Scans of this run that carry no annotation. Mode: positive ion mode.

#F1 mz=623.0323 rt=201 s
|Peak m/z|Rel. Int.|
|:---|:---|
|269.9374|15|
|289.9440|21|
|290.9270|13|
|331.9551|35|
|351.9605|24|
|373.9633|13|
|393.9707|55|
|413.9781|35|
|415.9734|28|
|455.9884|39|
|475.9936|39|
|477.9904|60|
|540.0065|100|
|558.0176|38|

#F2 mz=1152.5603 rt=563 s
|Peak m/z|Rel. Int.|
|:---|:---|
|152.0706|9|
|249.1232|10|
|277.1184|23|
|340.1889|4|
|380.1816|48|
|390.2031|13|
|465.2713|5|
|474.1872|100|
|493.2654|22|
|503.2132|9|
|565.2993|3|
|588.3055|5|
|616.3007|22|
|1152.5586|14|

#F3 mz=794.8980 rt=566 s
|Peak m/z|Rel. Int.|
|:---|:---|
|86.0963|60|
|131.1176|16|
|249.1233|68|
|277.1185|100|
|362.2077|19|
|390.2021|44|
|404.1808|11|
|407.2288|30|
|501.2347|8|
|666.3135|4|
|779.3988|7|
|786.3833|21|
|793.3746|15|
|794.8978|24|

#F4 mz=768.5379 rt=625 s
|Peak m/z|Rel. Int.|
|:---|:---|
|376.2596|42|
|393.2850|14|
|398.2412|100|
|582.8564|2|

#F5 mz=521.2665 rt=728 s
|Peak m/z|Rel. Int.|
|:---|:---|
|86.0968|5|
|120.9662|5|
|125.0005|4|
|184.0734|100|
|479.1865|10|

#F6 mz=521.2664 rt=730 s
|Peak m/z|Rel. Int.|
|:---|:---|
|86.0968|5|
|104.1070|4|
|120.9656|4|
|184.0733|100|
|361.2737|8|
|479.1855|11|

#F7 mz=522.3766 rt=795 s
|Peak m/z|Rel. Int.|
|:---|:---|
|86.0966|8|
|104.1076|14|
|144.1022|5|
|236.1496|100|
|522.3768|35|

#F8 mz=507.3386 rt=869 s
|Peak m/z|Rel. Int.|
|:---|:---|
|86.0966|12|
|104.1071|100|
|125.0000|11|
|184.0735|40|

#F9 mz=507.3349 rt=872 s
|Peak m/z|Rel. Int.|
|:---|:---|
|86.0965|11|
|104.1070|100|
|124.9998|11|
|184.0733|37|

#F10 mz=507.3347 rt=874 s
|Peak m/z|Rel. Int.|
|:---|:---|
|86.0966|11|
|104.1069|100|
|124.9997|11|
|184.0731|37|

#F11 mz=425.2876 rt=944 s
|Peak m/z|Rel. Int.|
|:---|:---|
|85.0283|24|
|157.1028|3|
|425.2866|100|

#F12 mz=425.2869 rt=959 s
|Peak m/z|Rel. Int.|
|:---|:---|
|85.0284|24|
|109.1018|1|
|145.1009|1|
|425.2867|100|

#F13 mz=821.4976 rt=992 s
|Peak m/z|Rel. Int.|
|:---|:---|
|86.0967|1|
|184.0733|100|
|249.1853|4|
|277.1798|41|
|341.3057|7|
|351.2157|6|
|617.4767|17|
|635.4885|4|
|802.4852|3|
|821.4980|14|

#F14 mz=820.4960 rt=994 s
|Peak m/z|Rel. Int.|
|:---|:---|
|86.0957|1|
|184.0731|100|
|277.1796|32|
|341.3053|5|
|351.2163|5|
|364.2116|2|
|617.4768|15|
|635.4855|4|
|802.4866|3|
|820.4944|26|

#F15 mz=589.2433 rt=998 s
|Peak m/z|Rel. Int.|
|:---|:---|
|485.2341|9|
|529.2234|13|
|587.2262|5|
|589.2427|100|

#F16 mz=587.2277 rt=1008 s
|Peak m/z|Rel. Int.|
|:---|:---|
|121.1011|5|
|455.2223|6|
|483.2175|16|
|511.2127|15|
|527.2072|8|
|543.2393|7|
|587.2271|100|

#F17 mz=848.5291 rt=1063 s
|Peak m/z|Rel. Int.|
|:---|:---|
|104.1072|14|
|137.0596|14|
|184.0734|100|
|277.2156|14|
|305.2114|74|
|379.2475|4|
|645.5087|10|
|663.5207|8|
|830.5159|10|
|846.5712|16|
|848.5284|39|

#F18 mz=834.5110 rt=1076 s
|Peak m/z|Rel. Int.|
|:---|:---|
|184.0729|100|
|277.1797|23|
|351.2182|2|
|364.2118|2|
|617.4763|13|
|649.5016|5|
|832.5668|8|
|834.5098|22|

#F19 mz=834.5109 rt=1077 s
|Peak m/z|Rel. Int.|
|:---|:---|
|184.0730|100|
|277.1798|23|
|341.3034|2|
|617.4775|11|
|649.5019|5|
|832.5696|8|
|834.5104|23|

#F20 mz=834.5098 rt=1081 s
|Peak m/z|Rel. Int.|
|:---|:---|
|86.0962|3|
|137.0594|16|
|184.0732|100|
|231.1745|7|
|249.1853|16|
|277.1797|78|
|341.3057|4|
|351.2173|3|
|364.2126|4|
|617.4772|10|
|649.5031|8|
|802.4849|8|
|832.5693|6|
|834.5104|30|

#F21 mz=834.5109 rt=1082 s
|Peak m/z|Rel. Int.|
|:---|:---|
|111.0439|4|
|137.0595|19|
|184.0730|100|
|203.1794|4|
|231.1740|8|
|249.1847|15|
|277.1794|83|
|341.3047|5|
|364.2119|5|
|617.4769|10|
|649.5030|10|
|802.4841|8|
|832.5706|6|
|834.5101|35|

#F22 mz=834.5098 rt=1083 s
|Peak m/z|Rel. Int.|
|:---|:---|
|137.0594|19|
|184.0731|100|
|185.0766|5|
|231.1737|9|
|249.1845|17|
|277.1794|90|
|341.3046|5|
|351.2171|4|
|364.2125|5|
|617.4767|10|
|649.5026|7|
|802.4820|6|
|832.5671|4|
|834.5098|24|

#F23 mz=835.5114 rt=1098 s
|Peak m/z|Rel. Int.|
|:---|:---|
|86.0962|4|
|104.1069|2|
|124.9999|2|
|137.0596|6|
|184.0733|100|
|203.1778|1|
|249.1852|6|
|277.1798|33|
|617.4767|4|
|649.5013|3|
|802.4871|3|

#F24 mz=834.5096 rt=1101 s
|Peak m/z|Rel. Int.|
|:---|:---|
|184.0733|100|
|277.1804|20|
|617.4781|10|
|649.5025|4|
|832.5708|7|
|834.5110|21|

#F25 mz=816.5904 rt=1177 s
|Peak m/z|Rel. Int.|
|:---|:---|
|104.1068|20|
|132.1017|6|
|184.0730|100|
|814.5835|4|
|816.5906|24|

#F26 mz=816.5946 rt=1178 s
|Peak m/z|Rel. Int.|
|:---|:---|
|104.1070|24|
|132.1017|8|
|184.0730|100|
|798.5853|2|
|816.5930|32|

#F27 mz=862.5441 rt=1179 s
|Peak m/z|Rel. Int.|
|:---|:---|
|86.0965|3|
|104.1073|6|
|184.0730|100|
|305.2115|70|
|645.5071|7|
|677.5295|8|
|860.5970|9|
|862.5400|35|

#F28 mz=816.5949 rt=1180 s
|Peak m/z|Rel. Int.|
|:---|:---|
|104.1067|38|
|132.1020|14|
|146.9819|2|
|184.0731|100|
|798.5845|5|
|814.5933|4|
|816.5934|46|

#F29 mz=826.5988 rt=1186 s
|Peak m/z|Rel. Int.|
|:---|:---|
|104.1069|19|
|132.1022|6|
|184.0732|100|
|824.5779|7|
|826.6003|30|

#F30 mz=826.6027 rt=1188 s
|Peak m/z|Rel. Int.|
|:---|:---|
|104.1068|24|
|132.1019|9|
|184.0729|100|
|806.5665|2|
|824.5784|7|
|826.6000|40|

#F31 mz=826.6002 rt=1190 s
|Peak m/z|Rel. Int.|
|:---|:---|
|104.1068|33|
|132.1017|12|
|184.0730|100|
|806.5694|2|
|824.5780|8|
|826.6002|55|

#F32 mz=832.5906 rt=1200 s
|Peak m/z|Rel. Int.|
|:---|:---|
|104.1070|47|
|132.1021|31|
|184.0733|78|
|276.1447|7|
|348.1654|8|
|404.2274|2|
|472.3657|4|
|624.4474|3|
|626.4272|3|
|666.4560|7|
|706.4886|6|
|786.5492|6|
|832.5898|100|

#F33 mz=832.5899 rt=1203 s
|Peak m/z|Rel. Int.|
|:---|:---|
|104.1069|52|
|132.1016|32|
|184.0731|79|
|276.1443|8|
|348.1659|8|
|390.2123|2|
|472.3646|4|
|626.4255|7|
|666.4563|6|
|706.4879|6|
|786.5493|5|
|830.5681|4|
|832.5901|100|

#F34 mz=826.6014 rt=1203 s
|Peak m/z|Rel. Int.|
|:---|:---|
|104.1068|36|
|132.1017|12|
|184.0729|100|
|824.5756|7|
|826.6001|55|

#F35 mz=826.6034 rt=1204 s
|Peak m/z|Rel. Int.|
|:---|:---|
|104.1069|32|
|132.1020|9|
|184.0732|100|
|806.5654|2|
|824.5764|7|
|826.6004|51|

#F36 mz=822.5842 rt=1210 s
|Peak m/z|Rel. Int.|
|:---|:---|
|104.1069|52|
|132.1018|17|
|184.0730|100|
|820.5698|18|
|822.5827|30|

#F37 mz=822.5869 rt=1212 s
|Peak m/z|Rel. Int.|
|:---|:---|
|104.1068|84|
|132.1017|26|
|184.0731|100|
|494.3479|1|
|820.5695|18|
|822.5840|69|

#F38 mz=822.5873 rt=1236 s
|Peak m/z|Rel. Int.|
|:---|:---|
|104.1069|88|
|132.1017|29|
|184.0733|57|
|820.6148|4|
|822.5840|100|

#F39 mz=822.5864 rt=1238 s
|Peak m/z|Rel. Int.|
|:---|:---|
|104.1069|86|
|132.1019|29|
|184.0733|66|
|820.6185|4|
|822.5853|100|

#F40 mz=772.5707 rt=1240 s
|Peak m/z|Rel. Int.|
|:---|:---|
|104.1070|93|
|132.1020|29|
|184.0733|38|
|444.3311|1|
|770.5961|5|
|772.5690|100|

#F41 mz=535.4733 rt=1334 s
|Peak m/z|Rel. Int.|
|:---|:---|
|82.0651|5|
|252.2690|11|
|264.2695|100|
|293.2116|56|
|520.5074|41|

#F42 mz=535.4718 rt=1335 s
|Peak m/z|Rel. Int.|
|:---|:---|
|81.0692|4|
|252.2695|9|
|264.2692|100|
|293.2116|45|
|520.5070|39|

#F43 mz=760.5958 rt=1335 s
|Peak m/z|Rel. Int.|
|:---|:---|
|86.0968|3|
|124.9998|3|
|184.0739|100|
|236.1498|15|
|498.3804|11|
|758.5913|12|
|760.5994|40|

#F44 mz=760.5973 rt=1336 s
|Peak m/z|Rel. Int.|
|:---|:---|
|86.0974|3|
|184.0740|100|
|236.1494|19|
|498.3796|21|
|758.5905|13|
|760.6038|53|

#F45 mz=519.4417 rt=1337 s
|Peak m/z|Rel. Int.|
|:---|:---|
|81.0703|4|
|95.0863|3|
|111.0442|9|
|121.1013|2|
|137.0601|72|
|161.0967|4|
|175.1116|3|
|203.1805|3|
|231.1756|6|
|249.1860|7|
|264.2693|52|
|277.1803|100|
|282.2811|6|

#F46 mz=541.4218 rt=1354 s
|Peak m/z|Rel. Int.|
|:---|:---|
|91.0539|3|
|131.0859|2|
|265.2715|30|
|521.5096|14|
|541.4203|100|

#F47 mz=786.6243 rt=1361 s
|Peak m/z|Rel. Int.|
|:---|:---|
|124.0868|3|
|184.0735|100|
|236.1491|17|
|498.3789|16|
|524.3925|8|
|766.5723|6|
|784.5853|10|
|786.6211|51|

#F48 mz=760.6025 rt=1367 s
|Peak m/z|Rel. Int.|
|:---|:---|
|85.0282|3|
|101.0710|63|
|184.0734|100|
|236.1493|14|
|498.3790|20|
|758.6261|7|
|760.6008|59|

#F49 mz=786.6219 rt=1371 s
|Peak m/z|Rel. Int.|
|:---|:---|
|86.0966|3|
|184.0733|100|
|236.1492|27|
|498.3783|28|
|524.3932|16|
|766.5713|6|
|784.5838|8|
|786.6206|83|

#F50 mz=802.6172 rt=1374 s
|Peak m/z|Rel. Int.|
|:---|:---|
|86.0967|5|
|104.1072|60|
|132.1021|17|
|184.0734|100|
|800.5947|21|
|802.6143|59|

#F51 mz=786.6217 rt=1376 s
|Peak m/z|Rel. Int.|
|:---|:---|
|86.0964|4|
|184.0732|100|
|236.1491|21|
|498.3783|18|
|524.3920|10|
|766.5737|6|
|784.5836|8|
|786.6220|62|

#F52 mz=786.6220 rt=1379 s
|Peak m/z|Rel. Int.|
|:---|:---|
|86.0969|4|
|125.0001|4|
|184.0734|100|
|236.1489|21|
|498.3788|15|
|524.3937|9|
|766.5746|3|
|784.5845|6|
|786.6207|39|

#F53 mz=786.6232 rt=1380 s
|Peak m/z|Rel. Int.|
|:---|:---|
|86.0967|4|
|184.0731|100|
|236.1495|16|
|498.3777|19|
|524.3922|8|
|766.5704|6|
|784.5787|9|
|786.6202|57|

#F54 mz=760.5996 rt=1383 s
|Peak m/z|Rel. Int.|
|:---|:---|
|85.0280|3|
|101.0708|6|
|125.0002|3|
|184.0731|100|
|236.1494|11|
|498.3782|9|
|758.6252|9|
|760.5976|44|

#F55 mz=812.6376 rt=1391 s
|Peak m/z|Rel. Int.|
|:---|:---|
|86.0961|5|
|184.0729|100|
|524.3928|9|
|810.5941|12|
|812.6327|21|

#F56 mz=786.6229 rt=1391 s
|Peak m/z|Rel. Int.|
|:---|:---|
|86.0960|4|
|184.0729|100|
|236.1486|19|
|498.3780|10|
|522.3777|7|
|524.3929|7|
|784.5817|9|
|786.6206|63|

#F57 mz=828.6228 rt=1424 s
|Peak m/z|Rel. Int.|
|:---|:---|
|104.1069|11|
|184.0734|100|
|808.5778|2|
|826.5934|8|
|828.6292|15|

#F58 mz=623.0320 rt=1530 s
|Peak m/z|Rel. Int.|
|:---|:---|
|125.9918|13|
|269.9364|15|
|289.9438|24|
|311.9482|10|
|331.9547|31|
|333.9497|9|
|351.9601|25|
|353.9550|13|
|373.9656|12|
|393.9718|59|
|413.9771|36|
|455.9893|34|
|477.9897|50|
|540.0082|100|

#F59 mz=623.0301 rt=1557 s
|Peak m/z|Rel. Int.|
|:---|:---|
|125.9916|17|
|269.9379|19|
|289.9445|21|
|291.9388|16|
|311.9471|13|
|331.9552|38|
|333.9494|12|
|351.9611|26|
|353.9555|12|
|373.9652|13|
|393.9709|65|
|413.9772|35|
|455.9886|40|
|540.0067|100|

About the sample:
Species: Orbicella faveolata
MS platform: impact II
Preparation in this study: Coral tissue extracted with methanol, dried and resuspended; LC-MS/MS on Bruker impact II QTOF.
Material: coral tissue extract
Health: healthy (SCTLD absent)
Setting: ECA
Time: Fall
Project: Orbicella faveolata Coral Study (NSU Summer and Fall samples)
